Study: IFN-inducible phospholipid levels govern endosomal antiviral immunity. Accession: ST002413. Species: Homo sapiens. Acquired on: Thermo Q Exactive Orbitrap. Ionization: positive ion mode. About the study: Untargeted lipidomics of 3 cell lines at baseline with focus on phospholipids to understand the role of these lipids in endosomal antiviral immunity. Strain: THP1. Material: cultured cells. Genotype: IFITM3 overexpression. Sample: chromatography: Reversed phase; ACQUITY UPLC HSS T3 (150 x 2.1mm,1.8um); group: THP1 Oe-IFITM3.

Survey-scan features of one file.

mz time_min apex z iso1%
901.6983 9.75 1.5e5 1 53
536.5032 9.75 1.0e5 - -
720.4932 9.75 9.4e4 1 56
838.6354 9.75 5.8e4 1 81
855.6422 9.75 5.6e4 - -
518.4932 9.75 5.2e4 - -
882.5487 9.75 5.0e4 - -
382.9490 9.75 4.4e4 - -
603.5346 9.75 3.4e4 - -
823.5405 9.76 1.4e5 1 41
1437.1080 9.76 1.0e5 - -
848.6224 9.76 7.7e4 - -
901.5211 9.76 7.3e4 - -
833.6729 9.76 4.1e4 - -
186.6397 9.76 3.4e4 - -
228.1956 9.76 3.3e4 - -
143.1452 9.76 3.1e4 - -
142.1226 9.78 2.4e5 - -
1235.8425 9.78 2.0e5 1 100
1494.0821 9.78 9.8e4 1 82
1464.0431 9.78 7.3e4 1 104
846.5376 9.78 6.3e4 - -
141.1430 9.78 4.4e4 - -
515.0075 9.78 3.1e4 - -
764.5192 9.78 4.2e5 1 55
686.5105 9.78 3.0e5 1 39
383.3301 9.78 1.2e5 - -
155.1605 9.78 5.3e4 - -
332.3307 9.78 3.2e4 - -
814.5326 9.80 7.1e4 - -
743.6090 9.80 3.8e4 - -
778.5364 9.81 1.8e5 - -
601.5162 9.81 1.5e5 1 46
807.6296 9.81 7.1e4 - -
894.6673 9.83 2.4e5 1 54
860.6133 9.83 1.4e5 1 65
758.5101 9.83 1.4e5 - -
854.6358 9.83 8.0e4 - -
1466.0585 9.83 7.3e4 - -
714.5858 9.83 6.6e4 - -
264.2727 9.83 6.0e4 - -
207.2065 9.83 5.9e4 - -
224.0257 9.83 4.9e4 - -
1440.0600 9.83 4.9e4 1 95
141.1436 9.83 4.6e4 - -
607.5076 9.83 4.3e4 - -
848.5517 9.83 4.3e4 - -
201.1595 9.83 3.6e4 - -
780.4911 9.83 3.5e4 - -
850.6407 9.83 4.2e5 1 47
822.5980 9.83 4.1e5 1 53
770.5092 9.83 3.4e5 1 54
813.6133 9.83 3.3e5 1 25
775.6157 9.83 2.2e5 - -
625.5174 9.83 1.7e5 1 50
1490.0548 9.83 1.5e5 1 85
648.4967 9.83 1.0e5 - -
849.6495 9.83 5.0e4 - -
228.2319 9.83 4.0e4 - -
701.5756 9.83 3.9e4 - -
134.0997 9.83 2.9e4 - -
1283.8184 9.85 1.7e5 1 66
544.4569 9.85 1.0e5 - -
876.6556 9.85 7.7e4 - -
880.6545 9.85 6.5e4 - -
1408.1076 9.85 5.7e4 - -
1130.7558 9.85 4.6e4 - -
141.1327 9.85 4.4e4 - -
810.4976 9.85 3.3e4 - -
1420.1081 9.85 3.2e4 - -
763.6159 9.86 3.4e5 - -
1488.1429 9.86 1.7e5 1 72
1450.1203 9.86 1.5e5 1 80
1434.1287 9.86 1.3e5 1 81
1470.0852 9.86 1.3e5 1 85
380.3304 9.86 1.0e5 - -
686.5556 9.86 9.0e4 - -
524.5037 9.86 7.7e4 - -
1410.1216 9.86 6.7e4 1 98
506.4925 9.86 5.9e4 - -
222.2254 9.86 4.6e4 - -
1452.1362 9.88 4.5e5 1 83
1436.1402 9.88 2.8e5 1 87
1422.1256 9.88 2.2e5 1 84
753.5862 9.88 1.7e5 - -
856.6525 9.88 1.6e5 1 52
835.6865 9.88 1.3e5 1 57
1446.1058 9.88 6.4e4 - -
179.6410 9.88 3.9e4 - -
1476.1370 9.89 2.7e5 1 102
1468.1229 9.89 2.1e5 1 82
788.6278 9.89 1.8e5 - -
696.4932 9.89 9.0e4 - -
1473.1378 9.89 7.0e4 - -
183.6399 9.89 3.3e4 - -
712.5265 9.91 4.2e5 1 41
1458.0860 9.91 2.2e5 1 75
1448.1381 9.91 1.3e5 1 84
816.5816 9.91 1.0e5 1 49
1309.8325 9.91 1.0e5 1 82
1475.1469 9.91 7.4e4 - -
805.5894 9.91 4.8e4 - -
1428.0758 9.91 4.2e4 - -
746.5098 9.91 2.9e5 1 43
1434.0883 9.91 1.6e5 1 94
1442.0911 9.91 1.5e5 1 72
385.3458 9.91 1.5e5 - -
1463.1623 9.91 1.3e5 - -
858.5518 9.91 8.1e4 - -
762.1796 9.91 7.5e4 - -
164.2377 9.91 5.2e4 - -
1430.0880 9.91 4.7e4 - -
1448.0449 9.93 2.0e5 - -
772.0728 9.93 1.6e5 - -
847.6916 9.93 1.3e5 1 56
583.5085 9.93 1.3e5 - -
502.2922 9.93 7.3e4 - -
779.6369 9.93 6.8e4 - -
164.8992 9.93 6.2e4 - -
219.8563 9.93 5.3e4 - -
165.0107 9.93 5.2e4 - -
361.2733 9.93 4.2e4 - -
170.1670 9.93 2.9e4 - -
130.1590 9.94 4.2e5 - -
185.0570 9.94 3.8e5 - -
190.1435 9.94 3.1e5 2 14
124.9998 9.94 3.0e5 - -
861.7004 9.94 2.8e5 1 61
1474.0601 9.94 1.9e5 1 117
789.0447 9.94 1.8e5 2 85
891.7101 9.94 1.6e5 1 60
876.7167 9.94 1.4e5 - -
190.3943 9.94 1.4e5 - -
863.6824 9.94 1.2e5 - -
877.5256 9.94 1.1e5 1 65
1151.3641 9.94 9.3e4 2 171
220.6368 9.94 8.6e4 - -
364.2606 9.94 7.1e4 - -
190.2710 9.94 7.0e4 - -
220.6424 9.94 6.2e4 - -
190.2667 9.94 4.9e4 - -
186.1450 9.94 4.1e4 - -
170.1763 9.94 3.7e4 - -
862.6314 9.96 4.4e5 1 47
692.5222 9.96 2.3e5 1 59
1450.0546 9.96 1.8e5 1 82
559.5062 9.96 1.2e5 - -
1164.8705 9.96 9.6e4 - -
828.6114 9.96 8.3e4 - -
709.5837 9.96 8.1e4 - -
1335.8496 9.96 7.8e4 1 90
266.2838 9.96 6.9e4 - -
1424.0462 9.96 6.2e4 1 116
169.1660 9.96 5.8e4 - -
821.6193 9.96 4.3e5 1 37
1492.1626 9.96 2.9e5 1 68
369.3509 9.96 1.6e5 1 23
757.6239 9.96 1.4e5 - -
226.1199 9.96 9.1e4 - -
155.1476 9.96 7.2e4 - -
802.5511 9.96 7.2e4 - -
256.2634 9.96 7.1e4 - -
193.3566 9.96 5.4e4 - -
337.2728 9.96 4.9e4 - -
224.0254 9.96 4.6e4 - -
202.0841 9.96 4.1e4 - -
156.1540 9.96 2.8e4 - -
728.6023 9.98 4.6e5 1 48
806.6020 9.98 3.1e5 1 53
196.6474 9.98 1.8e5 - -
196.8982 9.98 7.7e4 - -
798.0868 9.98 5.9e4 - -
193.3525 9.98 4.7e4 - -
157.1697 9.98 4.4e4 - -
458.3471 9.98 4.2e4 - -
824.5555 9.99 3.5e5 1 52
903.7154 9.99 2.6e5 1 58
824.6148 9.99 1.7e5 - -
1418.0548 9.99 1.3e5 - -
887.7226 9.99 1.3e5 1 72
807.6410 9.99 1.0e5 - -
917.7309 9.99 8.5e4 - -
530.4767 9.99 8.4e4 - -
1443.0581 9.99 7.0e4 - -
815.5592 9.99 6.7e4 - -
155.1601 9.99 6.7e4 - -
420.3315 9.99 5.8e4 - -
478.2925 9.99 3.9e4 - -
164.3454 9.99 2.5e4 - -
577.5153 10.01 3.9e5 1 31
740.5185 10.01 2.9e5 1 46
873.7001 10.01 1.1e5 1 55
1436.0608 10.01 9.8e4 1 108
1081.7397 10.01 8.7e4 - -
903.5382 10.01 8.1e4 - -
304.2991 10.01 3.1e4 - -
762.5386 10.01 4.4e5 1 56
847.6613 10.01 3.6e5 - -
733.6203 10.01 2.3e5 1 37
1323.8507 10.01 6.8e4 - -
783.6364 10.01 6.3e4 - -
634.5757 10.01 4.9e4 - -
495.4389 10.01 3.1e4 - -
894.6670 10.03 4.0e5 1 54
1468.0678 10.03 2.6e5 1 89
896.6777 10.03 2.2e5 - -
1463.0812 10.03 1.4e5 1 76
1474.1184 10.03 1.3e5 1 50
1444.0716 10.03 1.1e5 1 83
816.5816 10.03 6.7e4 - -
260.1167 10.03 3.5e4 - -
197.1960 10.03 3.3e4 - -
385.3459 10.03 2.7e4 - -
556.4930 10.04 1.6e5 - -
1106.7570 10.04 1.0e5 1 60
1499.1216 10.04 6.7e4 - -
547.4002 10.04 6.2e4 - -
772.5245 10.06 4.6e5 1 61
790.6421 10.06 3.8e5 1 48
1476.0685 10.06 2.1e5 1 102
596.5722 10.06 2.0e5 1 40
851.6632 10.06 1.6e5 - -
627.5337 10.06 1.4e5 1 42
790.5309 10.06 1.3e5 - -
609.5229 10.06 1.3e5 - -
500.2760 10.06 8.5e4 - -
825.6163 10.06 8.3e4 - -
359.2575 10.06 6.6e4 - -
889.6954 10.06 6.6e4 - -
294.3154 10.06 5.7e4 - -
187.6331 10.06 4.6e4 - -
137.0960 10.06 4.3e4 - -
143.1451 10.06 3.9e4 - -
625.6214 10.06 3.8e4 - -
213.1958 10.06 3.5e4 - -
141.1274 10.06 3.0e4 - -
806.6371 10.07 2.5e5 - -
745.6250 10.07 1.8e5 - -
706.5368 10.07 1.4e5 1 57
922.6965 10.07 1.3e5 1 90
653.5472 10.07 1.2e5 1 38
163.1690 10.07 8.3e4 - -
897.6871 10.07 7.2e4 - -
782.5073 10.07 6.3e4 1 60
197.1973 10.07 2.5e4 - -
1470.0835 10.09 3.5e5 1 95
816.5510 10.09 2.1e5 1 61
714.5851 10.09 1.4e5 1 70
1498.1218 10.09 1.1e5 - -
1132.7706 10.09 1.1e5 1 84
831.6580 10.09 1.0e5 - -
585.5226 10.09 7.5e4 - -
1453.0796 10.09 5.8e4 - -
186.1359 10.09 5.4e4 - -
134.0996 10.09 3.5e4 - -
341.3044 10.09 3.4e4 - -
872.6802 10.09 4.2e5 1 41
808.6201 10.09 3.2e5 - -
1482.0886 10.09 1.1e5 1 102
218.0698 10.09 4.9e4 - -
801.4719 10.09 4.7e4 - -
583.5117 10.11 6.5e4 - -
814.5585 10.11 5.3e4 - -
850.6317 10.11 4.5e4 - -
876.6532 10.11 4.1e4 - -
918.6879 10.12 1.9e5 1 50
818.6023 10.12 1.8e5 1 47
433.0043 10.12 6.9e4 - -
155.1475 10.12 6.3e4 - -
464.9519 10.12 6.0e4 - -
546.9553 10.12 5.3e4 - -
218.9428 10.12 4.3e4 - -
718.6391 10.12 4.2e4 - -
679.4788 10.12 3.8e4 - -
660.5927 10.12 3.4e4 - -
304.2994 10.12 3.3e4 - -
817.6634 10.14 1.1e5 - -
1120.7691 10.14 7.1e4 1 89
591.4285 10.14 3.8e4 - -
858.6672 10.14 3.8e5 1 54
1354.8917 10.14 2.4e5 1 92
1359.8477 10.14 2.0e5 1 68
264.2675 10.14 1.9e5 - -
1333.8321 10.14 1.9e5 1 81
1328.8758 10.14 1.9e5 1 88
582.5088 10.14 1.1e5 - -
754.5341 10.14 1.1e5 - -
517.4249 10.14 8.0e4 - -
366.1388 10.14 6.2e4 - -
158.9723 10.14 4.4e4 - -
591.5325 10.16 1.1e5 - -
540.5347 10.16 1.1e5 1 50
1480.1693 10.16 1.0e5 1 55
1478.1588 10.16 9.0e4 1 79
1485.1076 10.16 5.2e4 - -
1440.1657 10.16 4.9e4 - -
128.1201 10.16 4.4e4 - -
201.1594 10.16 4.2e4 - -
184.0816 10.16 4.2e4 - -
798.5394 10.17 3.5e5 1 44
676.5269 10.17 2.4e5 1 51
878.6723 10.17 2.4e5 1 55
1464.1745 10.17 2.2e5 1 76
898.6974 10.17 1.1e5 1 55
944.7008 10.17 1.1e5 1 73
629.5488 10.17 1.0e5 - -
369.4281 10.17 9.0e4 - -
155.1476 10.17 7.0e4 - -
258.2789 10.17 3.7e4 - -
228.1955 10.17 3.5e4 - -
1466.1868 10.19 3.7e5 1 70
1490.1887 10.19 3.5e5 1 76
572.4874 10.19 2.2e5 1 33
970.7186 10.19 1.1e5 - -
570.5090 10.19 5.7e4 - -
419.3152 10.19 5.7e4 - -
1460.1300 10.19 4.9e4 - -
803.5735 10.19 4.6e4 - -
784.6198 10.19 3.4e5 1 45
1488.1354 10.19 1.3e5 1 95
1479.0855 10.19 1.2e5 - -
1422.1239 10.19 1.0e5 1 81
186.6487 10.19 8.0e4 - -
181.0281 10.19 4.0e4 - -
370.3545 10.19 4.0e4 - -
613.5138 10.19 3.8e4 - -
547.4030 10.19 3.2e4 - -
878.7389 10.19 3.1e4 - -
1404.0781 10.22 3.4e5 1 89
561.5233 10.22 2.3e5 1 41
608.5245 10.22 2.0e5 - -
480.3079 10.22 1.7e5 - -
784.5566 10.22 1.3e5 - -
339.2888 10.22 1.2e5 - -
1446.1250 10.22 1.2e5 1 113
462.2975 10.22 1.1e5 - -
827.6315 10.22 9.6e4 - -
364.2604 10.22 8.1e4 - -
1471.1261 10.22 7.2e4 - -
131.1179 10.22 5.8e4 - -
658.5391 10.22 4.1e4 - -
175.6333 10.22 4.0e4 - -
863.7194 10.22 1.9e5 1 53
1475.1581 10.22 1.4e5 - -
747.5370 10.22 1.3e5 - -
1430.0934 10.22 8.5e4 1 103
776.6304 10.22 8.4e4 - -
195.1855 10.22 7.1e4 - -
1477.1667 10.22 6.2e4 - -
746.0393 10.22 5.0e4 - -
1487.1543 10.22 4.3e4 - -
1454.0923 10.24 3.5e5 1 107
1498.1555 10.24 3.4e5 1 91
634.5392 10.24 2.4e5 1 47
611.5395 10.24 1.2e5 1 43
484.2820 10.24 6.4e4 - -
228.2319 10.24 3.7e4 - -
820.6524 10.25 4.6e5 1 48
800.5560 10.25 4.0e5 1 47
1480.1045 10.25 3.4e5 1 83
1490.1490 10.25 2.3e5 1 90
853.6794 10.25 9.3e4 - -
502.2919 10.25 8.7e4 - -
877.7344 10.25 5.6e4 - -
958.7154 10.25 4.7e4 - -
361.2733 10.25 4.5e4 - -
1157.7718 10.25 4.2e4 - -
891.7503 10.25 2.7e4 - -
880.6881 10.27 4.1e5 1 47
720.5529 10.27 2.6e5 1 42
637.5548 10.27 9.7e4 - -
1116.7756 10.27 7.1e4 1 39
387.2889 10.27 4.6e4 - -
742.6166 10.27 4.2e4 - -
865.6794 10.27 3.9e4 - -
528.3074 10.27 3.5e4 - -
283.2629 10.27 3.4e4 - -
392.2916 10.27 8.8e4 - -
294.3151 10.27 8.1e4 - -
828.5843 10.27 7.7e4 - -
596.5238 10.27 4.8e4 - -
1151.8122 10.27 4.5e4 1 97
604.6020 10.27 4.3e4 - -
826.5699 10.29 2.4e5 1 50
1499.1205 10.29 2.1e5 - -
1457.1086 10.29 1.8e5 1 45
587.5386 10.29 1.2e5 - -
907.7429 10.29 1.2e5 1 40
1449.1036 10.29 9.0e4 - -
197.1514 10.29 7.7e4 - -
890.7362 10.29 6.7e4 - -
919.7473 10.29 6.6e4 - -
460.2815 10.29 6.3e4 - -
1090.7589 10.29 6.1e4 - -
891.7112 10.29 6.1e4 - -
197.4022 10.29 3.8e4 - -
844.6145 10.29 3.4e4 - -
193.1529 10.29 2.9e4 - -
182.1372 10.29 2.7e4 - -
1476.1251 10.30 2.7e5 1 43
